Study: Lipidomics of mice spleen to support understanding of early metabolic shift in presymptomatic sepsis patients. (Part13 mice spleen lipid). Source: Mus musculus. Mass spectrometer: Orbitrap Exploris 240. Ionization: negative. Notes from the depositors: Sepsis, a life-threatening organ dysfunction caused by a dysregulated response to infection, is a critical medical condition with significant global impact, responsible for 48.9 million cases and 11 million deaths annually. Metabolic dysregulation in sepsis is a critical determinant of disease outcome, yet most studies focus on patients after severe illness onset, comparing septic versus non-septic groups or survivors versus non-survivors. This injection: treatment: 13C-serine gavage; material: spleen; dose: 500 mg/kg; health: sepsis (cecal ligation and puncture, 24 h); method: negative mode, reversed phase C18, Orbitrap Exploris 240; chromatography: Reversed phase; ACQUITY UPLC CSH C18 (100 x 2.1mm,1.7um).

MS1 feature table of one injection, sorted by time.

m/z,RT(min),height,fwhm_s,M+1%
491.359,13.56,3.0e5,21,-
849.110,13.56,2.2e5,4,-
949.164,13.57,8.5e5,3,75
1118.143,13.57,8.1e5,3,87
1130.173,13.57,7.3e5,3,-
316.948,13.57,1.8e5,8,-
1109.249,13.58,1.5e6,3,107
1084.187,13.58,7.3e5,3,-
325.184,13.58,4.6e5,7,-
1041.194,13.58,3.4e5,10,-
921.150,13.59,8.1e5,3,82
924.149,13.59,4.2e5,4,-
935.201,13.59,3.4e5,3,88
1071.167,13.60,1.0e6,7,86
804.590,13.60,1.0e6,5,37
993.648,13.61,1.2e6,4,46
877.214,13.61,1.2e6,3,75
1055.620,13.61,8.2e5,3,-
822.601,13.61,8.2e5,3,-
1221.185,13.61,7.1e5,4,-
987.631,13.61,7.0e5,5,70
1276.206,13.61,6.8e5,6,-
1176.109,13.61,5.7e5,3,-
937.109,13.61,5.7e5,7,65
227.493,13.61,5.1e5,8,-
201.071,13.61,4.7e5,6,-
1227.216,13.61,4.2e5,7,-
1131.131,13.61,3.8e5,4,-
203.074,13.62,1.2e6,4,-
847.646,13.62,1.1e6,5,60
1012.138,13.62,5.7e5,6,-
1223.183,13.62,5.5e5,5,-
858.626,13.62,5.5e5,3,-
1132.134,13.62,5.3e5,6,100
1325.195,13.62,4.4e5,8,-
1327.194,13.62,4.4e5,20,95
997.079,13.62,4.2e5,3,-
833.187,13.63,8.1e5,2,-
1158.169,13.63,7.3e5,6,-
1160.163,13.63,4.7e5,5,-
